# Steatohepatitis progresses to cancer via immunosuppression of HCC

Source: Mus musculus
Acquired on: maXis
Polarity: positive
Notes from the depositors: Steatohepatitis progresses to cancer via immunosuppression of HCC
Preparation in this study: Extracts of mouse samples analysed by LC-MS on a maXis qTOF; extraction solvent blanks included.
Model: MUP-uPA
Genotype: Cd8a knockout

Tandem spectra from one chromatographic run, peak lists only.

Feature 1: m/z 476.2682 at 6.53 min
Product m/z	Int.
86.097	13.7
95.086	18.0
118.076	15.1
119.088	100.0
126.021	12.3
129.071	23.2
133.102	25.0
141.133	20.4
143.091	14.1
152.116	12.0
203.090	13.0
206.134	15.1
237.159	20.1
308.226	12.7
317.252	12.3
319.276	13.0
323.261	13.0
325.260	12.0
327.213	15.1
358.228	12.3
377.233	15.8
415.214	69.4
421.250	12.7
439.228	13.7
457.298	15.1
461.327	16.9
474.317	15.1
476.264	37.7

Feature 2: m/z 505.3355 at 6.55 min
Product m/z	Int.
83.087	14.7
97.102	7.5
119.087	9.1
144.012	13.8
162.019	14.2
179.048	10.7
189.122	9.8
193.168	9.1
221.160	8.5
246.234	8.3
263.236	14.1
277.210	11.7
309.285	13.9
329.249	7.8
369.307	12.0
404.352	9.0
451.310	7.8
463.332	8.0
469.295	8.3
486.289	7.7
487.311	16.6
487.342	17.1
489.372	9.9
502.366	13.8
503.251	8.3
503.332	10.1
503.396	11.7
505.333	100.0

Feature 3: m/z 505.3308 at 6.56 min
Product m/z	Int.
81.068	7.5
95.086	13.9
119.087	11.9
123.115	6.9
126.022	6.3
135.080	6.3
162.023	25.3
177.170	6.6
179.047	20.1
240.163	6.9
263.239	12.5
264.241	7.6
281.145	6.2
300.167	5.4
309.282	19.6
313.242	5.9
333.241	9.7
338.257	8.0
361.273	6.8
415.216	5.4
423.317	5.6
470.299	6.4
485.321	8.3
487.320	15.2
488.317	21.7
502.283	9.2
503.313	26.2
505.335	100.0

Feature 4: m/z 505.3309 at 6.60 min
Product m/z	Int.
109.099	4.2
116.016	7.7
123.119	5.0
125.096	4.5
131.094	4.2
135.118	8.4
149.134	7.3
157.106	4.3
162.024	26.0
163.023	4.8
175.151	5.3
177.030	4.2
179.049	31.8
239.171	5.9
245.227	6.8
261.215	4.4
263.242	8.0
309.280	15.5
325.276	15.1
470.296	4.8
485.302	7.7
486.309	6.1
487.331	14.5
488.311	6.7
503.258	4.1
503.316	42.8
503.371	4.4
505.332	100.0

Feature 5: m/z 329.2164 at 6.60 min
Product m/z	Int.
81.069	46.9
83.085	25.3
93.069	16.4
95.084	50.2
108.089	17.8
108.927	16.0
116.063	16.4
121.104	22.5
125.098	15.5
133.104	22.1
139.078	15.5
139.115	25.3
161.106	18.8
163.114	23.5
165.130	26.3
195.144	21.1
231.217	27.2
265.252	17.8
277.216	58.7
291.189	16.4
293.207	43.2
295.226	100.0
299.256	23.9
303.688	16.0
311.225	38.5
311.295	37.1
317.142	16.9
329.217	56.3

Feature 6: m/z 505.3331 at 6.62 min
Product m/z	Int.
111.118	3.4
116.017	4.9
119.086	3.6
144.015	5.6
153.129	5.0
157.107	3.9
161.135	4.6
162.024	37.6
165.129	3.5
177.034	9.7
179.050	31.4
181.045	3.8
233.233	4.4
243.208	3.6
245.229	3.6
263.241	12.1
277.217	3.3
279.235	5.2
293.206	3.9
309.279	12.9
325.274	6.1
470.298	5.8
485.306	10.1
486.306	3.3
487.318	18.9
488.318	12.1
503.318	32.0
505.333	100.0

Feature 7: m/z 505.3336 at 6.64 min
Product m/z	Int.
109.104	3.1
116.017	3.6
123.119	2.5
135.117	3.0
145.062	2.8
162.024	19.4
179.051	20.3
233.228	3.1
245.231	3.5
263.240	5.9
279.237	7.1
280.236	2.7
309.285	8.1
310.279	2.7
325.278	4.5
327.294	4.2
362.272	2.6
470.291	3.5
471.357	2.9
485.310	6.5
486.303	2.9
487.326	13.0
488.314	5.5
489.292	2.3
489.315	2.5
502.332	2.5
503.314	17.4
505.333	100.0

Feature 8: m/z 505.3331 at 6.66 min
Product m/z	Int.
76.019	3.9
83.088	3.5
116.017	7.0
119.089	5.9
133.105	4.2
138.098	3.7
143.093	3.8
144.011	4.5
149.138	4.9
157.108	3.4
162.023	28.1
179.051	21.2
180.189	3.4
203.134	3.6
233.232	5.0
245.230	10.9
252.164	3.8
263.240	10.5
295.209	3.9
309.286	9.3
361.276	5.4
467.290	3.9
470.300	3.6
485.299	3.6
487.323	17.3
488.305	9.8
503.315	13.5
505.332	100.0

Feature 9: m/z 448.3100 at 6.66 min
Product m/z	Int.
99.085	6.6
109.102	10.6
122.026	15.1
129.072	7.5
133.103	12.5
141.129	6.6
147.120	8.3
148.816	6.0
161.134	9.1
163.153	10.0
175.149	6.4
245.226	25.5
246.150	8.7
246.232	6.2
263.247	25.1
264.239	7.1
279.235	13.3
297.219	7.6
309.281	14.2
311.199	6.2
327.292	9.7
415.319	8.7
428.282	6.6
430.299	35.0
431.295	11.8
445.379	17.7
446.293	13.1
448.310	100.0

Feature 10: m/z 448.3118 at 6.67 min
Product m/z	Int.
95.086	5.8
97.101	3.8
109.104	4.0
119.087	6.5
121.101	8.7
122.028	11.9
135.116	6.1
161.132	7.8
175.150	4.5
187.138	3.5
193.160	6.4
245.228	17.0
246.151	4.2
246.230	6.2
263.241	18.6
264.244	4.6
279.235	8.1
297.223	7.2
309.284	16.5
310.283	4.2
325.277	14.2
326.280	5.5
327.290	6.3
430.303	21.4
431.297	7.6
446.251	5.6
446.298	10.3
448.311	100.0

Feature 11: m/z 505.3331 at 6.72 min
Product m/z	Int.
95.087	9.6
99.080	6.2
109.103	7.3
116.017	13.0
121.101	4.9
133.101	5.7
135.079	5.6
141.128	5.8
144.014	14.9
162.024	35.6
163.151	8.6
165.127	5.6
177.036	6.8
179.050	25.5
245.229	13.2
263.242	14.9
264.238	6.5
309.283	9.9
325.271	8.7
384.292	5.8
461.340	5.1
470.305	5.2
471.303	5.5
485.324	7.0
487.319	23.6
488.315	10.4
503.317	20.2
505.331	100.0

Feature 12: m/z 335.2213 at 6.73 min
Product m/z	Int.
81.070	8.6
95.089	7.2
119.023	7.2
125.098	9.7
161.136	13.0
165.096	10.0
169.137	7.2
171.126	6.9
187.144	10.2
189.099	7.8
191.041	9.7
193.128	21.9
223.175	6.9
231.139	11.1
243.079	6.9
246.138	8.0
249.262	7.2
254.251	8.0
257.198	10.0
275.228	7.2
291.204	17.7
295.208	9.4
303.161	8.3
319.197	7.2
319.225	18.6
324.681	8.3
333.205	68.4
335.219	100.0

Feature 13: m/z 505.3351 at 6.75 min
Product m/z	Int.
81.070	3.8
83.085	3.9
95.087	7.2
116.020	6.6
144.010	4.0
145.062	10.0
147.116	3.6
149.135	4.3
162.024	30.8
163.025	7.3
163.146	3.6
165.164	7.9
177.033	7.6
179.051	22.0
211.154	3.9
245.224	10.5
246.234	4.5
263.238	15.6
309.282	6.6
310.282	7.3
485.326	5.1
486.330	4.3
487.326	14.8
488.304	19.5
502.341	4.0
502.382	3.6
503.311	11.7
505.333	100.0

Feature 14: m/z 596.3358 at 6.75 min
Product m/z	Int.
95.086	16.6
123.084	9.2
130.052	11.2
131.053	9.6
149.041	9.8
177.034	100.0
195.047	12.1
217.195	9.2
235.210	11.0
239.175	9.0
251.164	11.7
267.201	11.9
274.108	13.1
284.029	9.0
295.226	10.4
305.249	12.3
306.078	37.2
308.084	9.0
323.079	9.2
324.088	30.5
337.247	9.6
359.282	9.2
419.360	15.3
480.285	13.1
593.342	20.4
594.337	13.5
594.395	9.2
596.341	85.3

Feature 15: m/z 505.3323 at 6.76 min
Product m/z	Int.
83.086	2.8
116.074	2.6
119.088	3.1
121.100	2.5
125.096	2.6
144.009	2.8
151.111	2.6
161.135	3.7
162.024	13.0
177.035	2.7
179.052	11.1
179.180	2.8
180.052	2.6
245.227	5.4
263.240	12.7
277.219	3.4
293.212	3.8
309.282	9.3
469.295	2.6
470.306	3.3
487.319	14.9
488.302	7.6
489.310	4.2
502.317	3.3
502.381	2.8
503.253	2.7
503.322	3.3
505.331	100.0

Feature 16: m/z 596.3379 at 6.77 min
Product m/z	Int.
121.104	12.5
130.050	40.5
147.080	15.0
161.134	13.5
173.134	16.0
177.036	55.3
233.186	17.5
288.066	14.2
293.213	18.8
306.075	31.0
307.088	13.2
337.249	12.2
377.269	12.5
382.258	12.2
403.277	12.0
462.274	15.2
480.273	23.5
483.322	14.2
559.324	12.0
563.352	14.0
577.337	12.7
578.422	12.5
593.338	21.3
593.382	13.0
594.306	19.3
594.374	30.0
594.436	19.3
596.338	100.0

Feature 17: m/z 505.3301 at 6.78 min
Product m/z	Int.
95.086	3.3
145.066	2.7
151.147	3.1
162.023	22.9
179.051	15.0
193.127	3.1
245.233	11.3
263.242	5.6
269.215	3.1
275.198	3.6
309.286	6.2
327.292	2.8
338.253	2.8
361.275	3.8
384.302	3.3
391.245	2.9
449.292	3.3
471.301	2.8
486.316	3.0
487.323	21.2
488.308	11.8
489.299	3.4
489.353	5.0
490.320	4.5
502.353	3.9
502.388	3.6
503.324	6.2
505.331	100.0

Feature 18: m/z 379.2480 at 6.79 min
Product m/z	Int.
75.026	3.1
107.086	4.6
120.077	3.5
147.114	2.2
166.120	2.1
171.057	2.3
184.108	3.1
185.083	3.1
190.107	2.2
199.149	2.8
213.049	2.5
217.160	2.5
228.182	2.4
251.127	2.2
261.217	2.6
273.184	2.5
277.163	3.5
281.124	3.2
283.158	2.7
313.207	2.6
318.176	2.2
319.662	2.5
322.956	2.3
340.150	3.0
377.232	6.5
377.270	3.6
377.328	3.8
379.246	100.0

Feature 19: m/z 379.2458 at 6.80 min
Product m/z	Int.
118.092	2.0
133.095	1.9
135.118	1.9
137.135	2.3
151.117	2.0
161.136	1.9
166.123	2.3
181.123	2.1
185.130	1.8
206.126	2.3
206.200	2.7
207.136	2.0
224.164	2.0
279.234	2.3
297.268	1.8
309.159	2.6
310.689	2.8
312.118	2.3
313.249	2.7
315.238	2.0
325.202	2.5
326.193	2.4
332.722	2.7
357.165	2.0
361.233	3.9
363.258	3.1
377.236	10.7
379.246	100.0

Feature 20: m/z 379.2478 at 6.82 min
Product m/z	Int.
81.071	3.3
99.076	4.5
131.091	7.0
133.102	5.2
135.112	5.0
161.098	3.2
161.128	7.3
173.015	3.4
210.070	4.2
215.185	4.5
240.099	4.0
248.928	3.3
261.163	4.3
264.271	3.7
270.190	3.8
332.289	4.9
345.164	3.3
350.098	4.3
359.192	4.8
360.260	8.2
362.270	4.4
363.240	6.0
369.209	4.3
377.195	3.5
377.229	17.6
377.298	3.5
377.365	4.8
379.246	100.0

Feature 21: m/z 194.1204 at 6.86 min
Product m/z	Int.
91.056	14.8
135.044	20.7
136.048	18.7
159.101	10.8
163.150	9.4
173.131	12.8
177.106	13.8
194.118	100.0

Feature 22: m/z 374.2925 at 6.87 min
Product m/z	Int.
81.033	13.2
125.098	20.3
133.106	17.7
147.118	17.1
149.134	17.4
151.120	15.6
155.109	12.0
157.099	23.9
161.138	16.4
171.108	10.9
173.118	30.1
193.124	48.3
201.151	47.0
211.136	46.2
212.139	12.2
239.106	11.4
239.165	100.0
254.195	10.9
257.193	13.5
275.199	15.1
293.217	60.3
310.978	13.0
321.254	14.0
323.263	15.8
339.256	68.1
340.261	15.1
357.275	39.7
372.303	13.5

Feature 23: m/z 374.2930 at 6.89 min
Product m/z	Int.
97.070	15.6
99.082	20.4
107.086	27.2
109.104	16.0
119.087	19.2
121.103	18.8
125.095	43.6
133.105	23.2
135.119	26.4
139.117	16.0
147.120	18.4
155.109	41.6
161.137	20.4
193.126	37.6
195.143	26.4
201.153	100.0
211.134	67.6
217.145	28.4
239.165	93.2
257.204	18.0
275.201	52.0
293.210	46.8
294.213	21.2
321.244	19.6
323.110	18.4
339.254	80.8
340.256	26.8
357.280	30.0

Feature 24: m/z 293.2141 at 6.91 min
Product m/z	Int.
81.036	9.9
84.081	8.2
121.067	7.8
133.103	9.2
137.098	8.5
153.096	10.2
154.086	7.8
159.051	9.9
161.088	13.3
161.129	11.9
171.120	11.6
176.147	10.9
177.121	11.3
178.064	8.9
179.147	10.2
185.011	7.8
193.124	7.5
202.137	8.9
207.134	7.5
209.160	7.5
221.953	9.6
231.052	8.9
235.167	8.2
241.016	11.6
274.213	11.9
277.218	20.8
278.218	7.8
293.211	100.0

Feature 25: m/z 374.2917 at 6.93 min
Product m/z	Int.
99.078	14.2
109.101	14.2
111.083	16.5
125.096	25.9
155.109	44.9
173.119	19.6
193.127	16.5
201.152	100.0
211.133	80.4
217.142	21.9
239.166	53.1
240.173	31.8
241.181	18.2
257.180	18.5
266.236	13.6
275.206	15.9
291.190	26.1
293.214	63.3
294.213	20.7
321.246	18.5
329.186	15.1
337.244	35.2
339.256	96.6
340.258	17.9
353.697	19.3
357.262	15.1
372.301	17.3
372.325	15.6

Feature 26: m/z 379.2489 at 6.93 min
Product m/z	Int.
99.084	4.0
118.051	3.7
130.050	3.3
152.145	3.2
163.111	3.5
171.125	4.8
187.128	3.3
221.149	3.3
245.197	3.5
247.095	3.7
256.217	4.0
257.063	3.6
264.121	4.3
274.195	3.3
285.230	3.3
296.085	3.7
315.240	3.5
323.676	3.6
325.174	3.9
331.182	5.0
336.227	4.7
340.686	4.6
359.290	3.3
360.250	6.0
361.034	4.8
363.253	5.1
377.237	15.7
379.247	100.0

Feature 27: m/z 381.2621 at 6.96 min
Product m/z	Int.
79.098	5.2
85.029	4.3
127.045	7.5
131.088	4.4
161.137	3.7
165.089	6.7
165.130	10.5
181.129	4.8
207.171	4.1
217.140	5.0
224.197	4.4
229.070	3.7
236.220	4.8
249.128	4.1
249.193	6.1
291.184	4.3
297.264	4.1
318.216	3.8
321.278	4.7
335.259	3.7
339.190	4.5
363.224	4.1
363.262	5.0
364.197	7.4
372.199	3.8
378.255	6.5
379.248	60.3
381.263	100.0

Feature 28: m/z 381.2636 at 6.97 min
Product m/z	Int.
95.052	6.0
113.064	4.9
119.047	4.2
119.087	4.6
125.100	3.9
128.061	3.9
141.062	3.9
161.093	3.9
165.162	4.4
177.837	4.7
180.146	4.6
193.058	4.2
195.139	4.6
208.072	4.6
219.102	3.9
229.204	4.9
236.128	5.0
256.183	5.8
262.134	8.8
285.190	4.1
301.268	3.9
306.059	5.3
310.886	5.2
330.691	4.2
364.201	3.9
374.732	4.7
379.249	68.1
381.266	100.0

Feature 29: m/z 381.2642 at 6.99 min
Product m/z	Int.
96.079	3.2
97.100	4.2
131.086	3.8
145.102	3.2
146.099	3.9
166.142	4.9
167.141	3.5
197.057	5.3
207.157	3.2
211.071	4.5
212.114	3.2
217.133	4.2
225.101	3.5
248.151	5.8
253.074	3.4
254.149	4.3
265.211	3.4
273.167	4.2
309.188	6.6
320.222	5.7
342.181	4.3
349.241	3.9
362.207	3.4
363.253	9.1
366.314	4.2
370.192	3.2
379.251	46.5
381.261	100.0

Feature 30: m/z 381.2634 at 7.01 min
Product m/z	Int.
77.039	4.2
85.028	6.6
86.003	3.4
86.095	5.5
147.117	4.3
169.032	7.2
184.071	3.4
201.088	4.2
220.165	3.5
253.140	3.5
265.190	4.0
269.161	3.4
287.217	4.5
304.286	3.6
319.235	7.7
335.680	4.7
336.662	3.8
339.156	3.5
342.170	3.5
343.203	3.8
345.256	4.5
345.318	4.5
359.176	4.2
362.259	4.7
363.253	7.4
365.699	5.0
379.247	53.6
381.265	100.0

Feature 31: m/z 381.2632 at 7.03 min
Product m/z	Int.
85.026	5.8
93.072	3.0
108.089	3.4
133.106	5.0
157.132	4.5
161.067	3.4
162.059	3.9
169.104	3.9
173.106	3.3
179.063	3.3
189.163	3.0
219.153	3.7
221.089	4.0
225.038	3.1
226.738	3.2
242.166	3.2
253.166	3.2
262.154	3.1
271.196	4.1
318.179	3.2
339.229	3.5
345.117	3.5
352.202	3.1
361.278	5.0
363.257	4.3
373.713	3.3
379.250	35.1
381.263	100.0

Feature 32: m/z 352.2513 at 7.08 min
Product m/z	Int.
81.069	18.7
83.087	16.4
86.097	17.2
125.095	16.4
128.083	12.2
137.062	12.2
154.124	32.1
157.034	12.2
180.105	17.9
180.153	13.0
190.080	15.3
195.130	16.0
208.136	47.3
225.167	13.0
245.140	12.6
254.177	25.2
292.130	13.7
306.214	45.0
310.173	12.6
314.160	22.9
317.223	11.8
319.228	14.9
331.106	12.2
334.226	14.1
335.254	15.6
349.707	12.6
350.197	14.9
352.247	100.0

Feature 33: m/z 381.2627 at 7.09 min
Product m/z	Int.
79.052	2.1
83.089	2.6
108.062	2.1
125.091	2.3
129.071	3.0
144.105	2.5
175.149	2.5
195.097	2.3
237.176	2.4
247.217	2.1
249.186	2.1
263.165	2.3
275.149	2.3
288.130	2.3
289.228	3.3
315.230	2.7
321.276	2.1
334.255	2.1
343.264	2.6
344.041	2.2
351.212	2.1
358.661	2.2
359.365	2.5
363.247	3.0
370.678	2.8
372.325	2.4
379.247	25.8
381.262	100.0

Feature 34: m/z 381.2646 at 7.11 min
Product m/z	Int.
85.027	7.3
105.069	2.6
144.107	2.5
152.082	2.5
163.149	3.5
204.145	3.0
221.147	2.4
223.173	2.4
235.136	2.4
242.200	2.6
245.193	2.8
247.180	3.7
248.153	2.6
254.122	2.7
263.160	3.8
299.231	3.2
303.087	2.6
317.252	5.8
325.220	2.4
336.222	3.7
338.710	2.4
340.292	2.4
343.123	2.5
343.231	5.9
363.251	7.7
364.254	2.5
379.247	29.4
381.262	100.0

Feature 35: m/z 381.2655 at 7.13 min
Product m/z	Int.
109.104	2.1
137.063	2.6
137.109	4.4
140.072	2.3
143.077	2.4
163.020	2.6
180.823	2.4
207.138	2.4
231.182	2.4
234.109	2.3
235.171	2.1
247.152	3.1
249.199	2.3
250.190	2.5
263.205	2.3
277.223	2.8
278.218	2.2
281.082	2.4
286.152	2.9
317.196	2.1
325.243	4.2
328.820	3.7
358.898	2.7
363.255	4.2
379.247	22.8
379.330	2.8
379.761	2.4
381.264	100.0

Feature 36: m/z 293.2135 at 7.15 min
Product m/z	Int.
85.063	3.0
86.095	4.4
95.084	7.1
106.071	6.6
117.072	3.6
123.078	3.4
125.101	2.9
135.082	3.5
149.098	3.2
151.112	38.8
152.118	5.4
153.131	3.8
159.108	2.9
161.099	6.7
165.127	3.0
179.143	4.7
189.113	4.0
193.130	4.9
219.141	5.1
223.133	6.3
237.147	4.5
244.260	4.1
247.168	3.9
261.795	4.4
271.119	3.8
275.203	19.9
277.218	5.4
293.216	100.0

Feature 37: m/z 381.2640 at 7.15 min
Product m/z	Int.
133.106	7.6
135.114	6.0
138.097	3.3
151.116	2.9
187.150	2.8
190.152	3.3
238.139	3.1
244.948	3.3
247.182	3.5
253.064	3.5
262.068	4.0
263.126	2.9
267.194	2.8
268.234	3.1
279.216	3.5
311.187	2.8
317.657	3.7
324.196	3.2
346.197	3.1
349.174	4.0
351.215	3.5
361.267	4.3
363.264	5.7
364.184	2.8
366.282	2.9
366.330	2.9
379.253	28.3
381.263	100.0

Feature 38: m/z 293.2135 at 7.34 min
Product m/z	Int.
85.101	10.5
93.071	9.8
95.085	9.5
107.083	7.8
109.069	9.8
111.042	7.8
119.084	18.2
121.066	10.5
121.103	8.8
125.099	8.4
137.136	8.4
147.122	9.1
151.114	14.5
163.111	9.8
170.033	7.4
175.092	7.8
185.090	9.1
190.968	8.8
219.177	15.2
231.173	8.1
256.172	8.1
272.124	9.8
274.090	11.2
275.209	26.7
277.124	8.4
277.208	11.2
291.215	12.2
293.216	100.0

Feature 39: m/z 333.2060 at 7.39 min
Product m/z	Int.
97.043	5.1
116.074	5.9
125.098	5.9
130.043	7.6
140.008	6.6
159.083	5.5
174.122	6.1
177.170	7.4
181.082	5.1
196.101	5.5
208.165	5.1
216.146	5.3
217.157	5.1
224.097	4.9
227.157	5.5
229.193	6.1
286.168	8.9
287.133	6.3
289.181	6.8
291.197	5.9
292.206	6.8
301.189	8.5
311.144	6.3
314.200	5.7
322.170	5.3
331.192	82.0
331.263	18.0
333.206	100.0

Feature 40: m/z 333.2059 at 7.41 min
Product m/z	Int.
111.117	5.4
117.069	4.8
120.097	6.3
125.110	5.6
127.033	5.6
163.983	4.4
187.012	4.8
197.062	4.6
206.160	4.2
221.086	4.8
237.088	4.8
258.121	5.2
260.099	5.4
263.245	4.2
265.188	4.0
279.243	6.7
281.142	4.4
288.697	5.2
289.173	7.3
296.229	5.0
297.258	5.6
312.177	4.4
314.164	4.2
317.219	5.2
322.149	7.9
331.195	86.9
331.263	12.7
333.209	100.0

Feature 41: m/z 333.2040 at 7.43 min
Product m/z	Int.
81.071	4.9
105.070	7.1
110.103	6.1
120.080	5.4
121.066	9.3
123.081	7.1
126.022	6.1
137.124	4.4
149.059	5.2
152.120	4.4
159.104	4.9
173.101	5.9
192.173	6.4
211.122	5.2
220.172	6.1
221.158	4.7
224.140	6.4
242.160	6.4
248.209	4.4
291.143	4.4
291.189	5.9
301.151	5.4
315.236	8.4
320.266	5.4
331.192	74.5
331.272	4.9
331.350	7.4
333.203	100.0

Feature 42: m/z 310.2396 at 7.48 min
Product m/z	Int.
81.068	11.0
97.102	11.4
109.098	13.6
119.084	8.8
121.105	7.6
123.120	8.5
125.099	9.2
137.134	9.7
138.135	9.3
139.112	15.6
161.098	7.8
165.095	20.8
177.135	6.8
177.163	7.5
193.125	32.9
245.193	11.7
247.243	12.7
257.194	7.3
263.233	8.6
265.257	10.3
275.204	7.5
286.168	9.2
291.204	24.9
292.230	39.2
293.223	19.7
294.219	7.0
294.254	7.0
310.237	100.0

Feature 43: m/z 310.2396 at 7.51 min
Product m/z	Int.
79.055	10.8
83.085	27.0
95.084	8.9
97.100	11.0
102.081	11.2
109.103	18.8
111.026	34.1
125.108	9.2
135.115	16.0
165.093	22.4
167.152	9.4
177.128	9.6
181.155	9.8
192.963	8.9
193.130	10.1
195.165	10.1
239.114	27.2
247.244	22.2
263.199	13.0
263.238	19.4
265.255	40.7
274.216	21.1
275.206	14.2
277.156	21.7
286.174	9.6
291.198	65.4
292.227	64.6
310.239	100.0

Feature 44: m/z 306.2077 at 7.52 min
Product m/z	Int.
81.068	16.1
95.087	9.0
108.055	10.0
129.073	10.6
164.150	12.3
165.091	22.3
170.041	9.0
172.953	9.4
177.129	11.6
177.164	15.5
185.078	9.4
204.141	18.7
212.239	11.6
213.244	10.3
240.164	10.6
242.195	10.0
244.205	13.5
245.237	12.3
260.208	23.9
263.242	15.2
270.191	31.6
286.179	11.0
288.200	55.8
289.198	10.6
291.153	12.3
291.203	18.4
304.301	19.4
306.208	100.0

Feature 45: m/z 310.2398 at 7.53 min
Product m/z	Int.
97.102	30.7
99.081	20.6
111.027	55.7
121.101	42.5
123.118	22.4
138.135	18.9
140.143	19.7
163.119	18.9
165.090	25.0
172.953	23.2
177.077	23.7
179.180	23.2
184.076	19.3
193.123	21.5
221.098	18.9
239.107	62.7
244.031	20.6
249.252	30.2
253.125	20.2
265.254	25.4
268.148	28.9
274.222	28.9
277.157	35.5
286.163	24.6
291.194	78.0
292.209	32.9
292.232	54.4
310.237	100.0

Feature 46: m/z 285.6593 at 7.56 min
Product m/z	Int.
97.103	45.1
124.018	58.8
135.121	70.6
136.930	74.5
137.180	70.6
139.115	45.1
141.132	49.0
145.031	52.9
154.936	68.6
159.044	64.7
167.044	62.7
184.072	100.0
185.974	62.7
192.968	64.7
195.176	49.0
199.064	51.0
199.160	56.9
208.097	56.9
213.004	47.1
217.050	51.0
227.137	54.9
231.967	66.7
257.242	56.9
258.257	70.6
265.155	60.8
269.214	76.5
276.865	70.6
283.733	60.8

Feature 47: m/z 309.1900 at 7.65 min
Product m/z	Int.
81.067	11.5
83.086	12.1
85.101	11.8
95.085	16.7
97.101	16.7
111.027	21.3
117.052	11.5
119.090	26.2
133.070	11.1
137.093	13.4
139.114	24.3
147.118	21.0
153.127	13.8
157.106	12.5
167.091	49.2
168.096	17.4
173.151	12.8
199.173	12.1
205.206	19.3
205.767	12.5
227.206	17.1
245.232	48.2
247.240	35.1
265.257	18.0
267.859	13.1
292.175	13.8
292.228	20.7
309.192	100.0

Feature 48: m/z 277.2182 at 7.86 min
Product m/z	Int.
77.038	5.6
81.070	38.0
83.084	4.6
93.070	14.4
96.052	6.1
99.081	10.9
105.045	7.8
107.085	7.3
108.082	5.6
109.103	5.6
119.085	10.7
129.104	7.8
133.101	24.3
135.078	6.1
137.134	11.9
145.101	5.6
147.115	11.9
148.074	6.3
151.113	13.6
154.929	8.3
165.091	6.1
167.107	5.4
181.125	5.4
207.138	11.9
209.056	7.1
241.193	7.5
263.107	6.1
277.218	100.0

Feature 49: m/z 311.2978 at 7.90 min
Product m/z	Int.
76.039	23.5
83.086	23.5
95.086	48.7
99.079	60.5
109.100	37.8
125.097	56.3
155.106	34.4
157.122	39.5
167.105	27.7
176.036	30.2
177.163	25.2
184.074	26.9
187.105	30.2
195.178	37.8
246.226	28.6
263.235	26.0
265.251	99.2
268.298	29.4
275.205	32.8
277.208	33.6
284.297	61.3
293.210	33.6
294.232	56.3
295.231	31.1
296.302	37.0
309.131	68.1
309.187	25.2
311.301	100.0

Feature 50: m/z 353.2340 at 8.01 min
Product m/z	Int.
99.081	23.5
107.086	9.5
117.071	5.7
126.097	8.7
133.101	5.7
135.085	7.0
137.095	5.7
154.120	5.7
163.114	8.2
169.095	8.9
173.099	8.0
181.088	93.7
184.070	9.4
193.122	5.8
197.118	6.7
203.183	5.8
209.119	100.0
210.122	19.0
217.135	12.7
255.168	6.7
279.200	7.5
291.122	6.7
307.190	73.3
308.195	14.7
309.208	5.8
321.245	6.3
351.216	8.3
353.233	31.5

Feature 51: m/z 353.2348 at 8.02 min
Product m/z	Int.
99.083	11.9
108.087	4.2
125.097	10.2
135.078	6.0
139.064	5.4
153.100	5.2
163.134	4.4
173.094	4.9
180.102	7.7
181.091	23.8
191.105	5.7
195.143	6.9
209.120	90.9
210.122	15.1
217.144	5.0
263.241	4.9
267.104	5.6
279.201	6.5
283.193	4.2
285.234	4.4
307.193	100.0
307.245	4.9
308.194	14.0
309.191	4.2
321.247	7.5
335.237	4.6
351.176	6.2
353.235	42.7
